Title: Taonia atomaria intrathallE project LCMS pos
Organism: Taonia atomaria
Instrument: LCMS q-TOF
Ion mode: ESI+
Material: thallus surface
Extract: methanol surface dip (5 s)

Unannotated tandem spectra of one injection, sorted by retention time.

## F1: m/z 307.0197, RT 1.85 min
267.047; 13 | 239.044; 17 |
221.033; 19 | 181.029; 16 |
172.019; 16 | 167.013; 69 |
163.018; 100 | 149.002; 49 |
130.993; 60 | 72.044; 15

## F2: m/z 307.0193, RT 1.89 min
209.025; 30 | 191.013; 32 |
181.030; 22 | 172.020; 12 |
167.013; 83 | 163.018; 97 |
149.003; 59 | 139.017; 15 |
130.992; 100 | 121.007; 23

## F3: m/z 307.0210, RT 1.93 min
227.036; 14 | 221.035; 12 |
197.036; 12 | 191.012; 14 |
181.029; 37 | 172.017; 29 |
167.014; 81 | 163.018; 100 |
149.001; 29 | 130.991; 61

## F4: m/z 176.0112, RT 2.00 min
152.997; 6 | 148.018; 33 |
143.012; 8 | 130.007; 8 |
125.002; 100 | 120.023; 9 |
116.976; 64 | 106.992; 88 |
97.008; 41 | 78.997; 23

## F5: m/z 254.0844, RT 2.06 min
219.049; 51 | 187.022; 10 |
163.019; 10 | 159.028; 100 |
145.006; 9 | 131.034; 21 |
103.039; 22 | 75.044; 18 |
71.013; 16 | 61.029; 14

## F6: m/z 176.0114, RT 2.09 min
152.997; 7 | 148.018; 43 |
130.007; 8 | 125.002; 100 |
120.024; 10 | 116.976; 63 |
106.992; 82 | 97.008; 53 |
88.981; 7 | 78.997; 19

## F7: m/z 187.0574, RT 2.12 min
141.055; 9 | 138.990; 8 |
137.024; 8 | 127.039; 100 |
115.039; 19 | 87.044; 5 |
84.960; 17 | 69.034; 7 |
68.997; 11 | 67.018; 44

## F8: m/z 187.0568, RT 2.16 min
169.049; 9 | 162.008; 6 |
141.054; 7 | 139.018; 6 |
128.043; 8 | 127.039; 100 |
115.039; 15 | 84.960; 16 |
68.997; 12 | 67.018; 34

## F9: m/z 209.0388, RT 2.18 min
184.970; 34 | 174.985; 32 |
162.009; 24 | 156.971; 17 |
138.992; 21 | 133.100; 24 |
123.080; 100 | 119.033; 40 |
115.039; 16 | 84.960; 33

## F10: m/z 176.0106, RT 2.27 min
148.019; 44 | 130.008; 11 |
125.002; 99 | 120.024; 12 |
116.976; 80 | 106.992; 100 |
97.008; 59 | 88.981; 9 |
78.997; 17 | 72.986; 10

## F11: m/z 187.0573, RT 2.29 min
169.049; 7 | 141.054; 5 |
138.991; 4 | 137.022; 4 |
128.042; 3 | 127.039; 100 |
115.039; 10 | 84.959; 10 |
68.997; 6 | 67.018; 31

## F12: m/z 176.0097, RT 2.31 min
158.003; 6 | 152.996; 8 |
148.018; 43 | 130.008; 10 |
125.002; 100 | 120.023; 7 |
116.976; 82 | 106.992; 78 |
97.008; 58 | 78.997; 21

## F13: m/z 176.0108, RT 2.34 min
176.014; 10 | 148.018; 41 |
130.008; 10 | 125.002; 100 |
120.023; 9 | 116.976; 75 |
106.992; 95 | 97.008; 61 |
88.981; 8 | 78.997; 23

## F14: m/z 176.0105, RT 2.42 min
176.013; 10 | 152.997; 8 |
148.018; 44 | 130.007; 12 |
125.002; 100 | 120.024; 12 |
116.976; 74 | 106.992; 85 |
97.008; 67 | 78.997; 24

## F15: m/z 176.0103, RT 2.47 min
176.014; 8 | 158.003; 6 |
148.018; 39 | 130.008; 9 |
125.002; 100 | 120.023; 12 |
116.976; 76 | 106.992; 95 |
97.007; 59 | 78.997; 21

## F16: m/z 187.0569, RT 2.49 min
169.050; 7 | 138.991; 6 |
128.043; 9 | 127.039; 100 |
115.038; 14 | 113.059; 6 |
99.045; 3 | 84.960; 9 |
68.997; 7 | 67.018; 42

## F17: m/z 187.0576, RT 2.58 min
169.050; 10 | 155.034; 5 |
141.055; 6 | 128.042; 6 |
127.039; 100 | 115.039; 12 |
113.059; 3 | 84.959; 6 |
68.997; 8 | 67.018; 36

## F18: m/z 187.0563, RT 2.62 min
169.049; 5 | 155.034; 4 |
141.054; 5 | 128.043; 7 |
127.039; 100 | 115.039; 16 |
113.059; 5 | 84.960; 4 |
68.997; 8 | 67.018; 37

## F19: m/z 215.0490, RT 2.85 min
176.012; 72 | 167.952; 20 |
158.003; 87 | 148.017; 33 |
138.991; 33 | 131.930; 19 |
125.002; 100 | 116.976; 69 |
106.992; 72 | 84.960; 53

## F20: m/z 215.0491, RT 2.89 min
176.013; 100 | 162.008; 19 |
158.003; 84 | 148.018; 34 |
131.929; 20 | 125.002; 98 |
116.976; 69 | 106.991; 81 |
97.007; 24 | 84.959; 36

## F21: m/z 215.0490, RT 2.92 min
176.014; 61 | 167.951; 25 |
158.003; 80 | 148.018; 24 |
138.992; 35 | 131.930; 21 |
125.002; 84 | 116.977; 66 |
106.992; 100 | 84.960; 36

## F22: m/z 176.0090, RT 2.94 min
176.013; 11 | 152.997; 6 |
148.018; 40 | 130.008; 8 |
125.002; 100 | 120.023; 11 |
116.976; 77 | 106.992; 91 |
97.008; 58 | 78.997; 26

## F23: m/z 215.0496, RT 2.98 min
176.013; 58 | 167.951; 21 |
158.002; 78 | 148.018; 36 |
138.992; 15 | 131.929; 30 |
125.002; 100 | 116.976; 51 |
106.991; 55 | 84.960; 25

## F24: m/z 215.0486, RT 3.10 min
176.013; 96 | 158.003; 85 |
149.940; 23 | 148.019; 27 |
138.992; 26 | 131.929; 22 |
125.002; 100 | 116.975; 40 |
106.992; 56 | 84.959; 25

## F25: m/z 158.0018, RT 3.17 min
131.974; 43 | 125.022; 23 |
125.003; 19 | 118.942; 25 |
97.007; 26 | 90.948; 24 |
84.959; 38 | 58.065; 49 |
56.965; 100 | 55.054; 17

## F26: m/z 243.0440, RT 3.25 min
207.984; 23 | 202.980; 16 |
198.002; 9 | 185.970; 16 |
184.970; 100 | 174.984; 10 |
166.958; 29 | 147.116; 10 |
112.039; 9 | 109.101; 9

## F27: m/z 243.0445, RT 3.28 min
207.985; 33 | 205.069; 12 |
202.980; 12 | 195.969; 7 |
185.971; 11 | 184.969; 100 |
166.960; 15 | 143.032; 8 |
112.040; 7 | 105.070; 7

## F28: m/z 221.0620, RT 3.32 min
184.969; 40 | 159.029; 50 |
103.040; 56 | 97.968; 29 |
87.045; 84 | 75.044; 100 |
73.029; 83 | 71.013; 94 |
61.028; 46 | 45.033; 33

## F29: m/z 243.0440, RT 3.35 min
225.993; 10 | 207.984; 22 |
198.001; 13 | 186.966; 7 |
184.969; 100 | 172.060; 7 |
166.959; 22 | 147.119; 8 |
112.039; 10 | 85.028; 8

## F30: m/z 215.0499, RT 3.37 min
176.013; 71 | 158.003; 48 |
148.018; 42 | 138.991; 22 |
125.986; 15 | 125.002; 100 |
116.976; 61 | 106.991; 53 |
97.008; 22 | 84.959; 37
